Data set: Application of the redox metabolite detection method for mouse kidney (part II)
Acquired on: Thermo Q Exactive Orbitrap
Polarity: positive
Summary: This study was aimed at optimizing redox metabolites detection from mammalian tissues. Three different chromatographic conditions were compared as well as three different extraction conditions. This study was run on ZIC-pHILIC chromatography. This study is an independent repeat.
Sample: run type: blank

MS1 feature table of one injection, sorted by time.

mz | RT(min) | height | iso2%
308.279 | 10.26 | 2.8e4 | -
478.827 | 10.26 | 2.6e4 | -
129.091 | 10.26 | 2.6e4 | -
125.107 | 10.30 | 3.1e4 | -
402.883 | 10.30 | 3.0e4 | -
343.895 | 10.30 | 3.0e4 | -
612.182 | 10.30 | 2.8e4 | -
125.038 | 10.30 | 2.7e4 | -
268.104 | 10.30 | 2.5e4 | -
234.134 | 10.30 | 2.4e4 | -
314.886 | 10.33 | 3.1e4 | -
290.884 | 10.33 | 2.7e4 | -
224.164 | 10.33 | 2.2e4 | -
180.939 | 10.37 | 3.1e4 | -
229.235 | 10.37 | 3.0e4 | -
252.123 | 10.37 | 2.5e4 | -
448.349 | 10.37 | 2.3e4 | -
311.944 | 10.37 | 2.3e4 | -
340.248 | 10.40 | 3.0e4 | -
203.955 | 10.40 | 2.8e4 | -
339.131 | 10.40 | 2.5e4 | -
223.063 | 10.44 | 3.2e4 | -
290.268 | 10.44 | 2.6e4 | -
253.179 | 10.48 | 3.3e4 | -
130.086 | 10.48 | 2.8e4 | -
116.071 | 10.48 | 2.6e4 | -
403.305 | 10.48 | 2.6e4 | -
371.101 | 10.51 | 2.7e4 | -
258.916 | 10.51 | 2.0e4 | -
156.102 | 10.55 | 3.1e4 | -
256.175 | 10.55 | 3.0e4 | -
173.137 | 10.55 | 2.9e4 | -
174.112 | 10.55 | 2.6e4 | -
488.358 | 10.55 | 2.5e4 | -
158.986 | 10.55 | 2.4e4 | -
126.091 | 10.55 | 2.2e4 | -
339.131 | 10.55 | 2.2e4 | -
418.859 | 10.55 | 2.1e4 | -
324.859 | 10.55 | 2.1e4 | -
198.149 | 10.55 | 2.1e4 | -
